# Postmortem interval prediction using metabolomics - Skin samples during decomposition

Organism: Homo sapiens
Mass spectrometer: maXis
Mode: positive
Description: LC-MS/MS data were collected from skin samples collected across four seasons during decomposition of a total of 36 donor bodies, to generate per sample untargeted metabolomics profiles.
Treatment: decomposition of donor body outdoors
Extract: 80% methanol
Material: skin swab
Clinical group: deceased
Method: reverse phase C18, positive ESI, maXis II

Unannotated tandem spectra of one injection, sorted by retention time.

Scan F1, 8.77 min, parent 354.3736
172.1689 3
239.7414 4
284.2629 4
284.2827 5
284.3066 5
297.1973 3
352.2304 4
352.2862 3
352.3606 9
354.3686 100

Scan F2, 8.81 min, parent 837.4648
535.2762 5
579.2845 11
651.2722 11
652.2559 7
669.2703 6
781.3500 7
781.3965 7
835.4520 8
835.4863 7
837.4578 100

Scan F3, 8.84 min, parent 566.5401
236.2303 18
252.2634 10
264.2726 100
265.2755 25
282.2813 13
530.5262 12
548.4697 17
548.5264 41
549.5501 23
564.4361 14

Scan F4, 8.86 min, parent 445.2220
139.0716 72
172.1111 72
181.0710 85
184.1061 74
192.1486 78
224.0620 82
333.0910 74
333.1136 83
357.3151 82
443.3130 100

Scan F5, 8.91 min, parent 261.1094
261.0686 21
261.1162 100

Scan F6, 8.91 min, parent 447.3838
83.0492 21
119.0890 22
163.1324 19
247.1882 24
355.2045 19
389.1777 26
429.3624 20
445.2092 33
445.2415 35
447.3795 100

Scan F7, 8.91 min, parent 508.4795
262.2487 40
264.2256 19
264.2673 68
265.2668 25
428.3339 19
490.3845 17
490.4641 100
491.4740 52
506.3909 19
506.4330 31

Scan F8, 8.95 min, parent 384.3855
97.0610 52
191.1796 49
214.1703 54
219.2122 54
308.3459 61
338.3077 54
349.3388 55
358.2658 67
366.2690 62
366.3741 100

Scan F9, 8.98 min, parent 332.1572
149.0290 14
149.0591 100
332.1610 10

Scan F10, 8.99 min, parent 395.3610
105.0777 16
133.1091 20
145.1077 40
159.1223 24
161.0975 17
173.1364 19
223.1184 17
233.2212 16
377.3298 46
395.3652 100

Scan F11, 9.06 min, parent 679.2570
337.0317 5
337.1056 47
338.1214 6
339.1246 6
339.2828 8
365.1360 100
366.1176 16
366.1425 25
677.4721 10
677.4994 9

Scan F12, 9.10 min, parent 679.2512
327.2922 3
337.1027 35
338.1073 10
365.1364 100
366.1445 14
367.1447 3
663.4777 2
676.4557 2
676.5270 3
677.5739 3
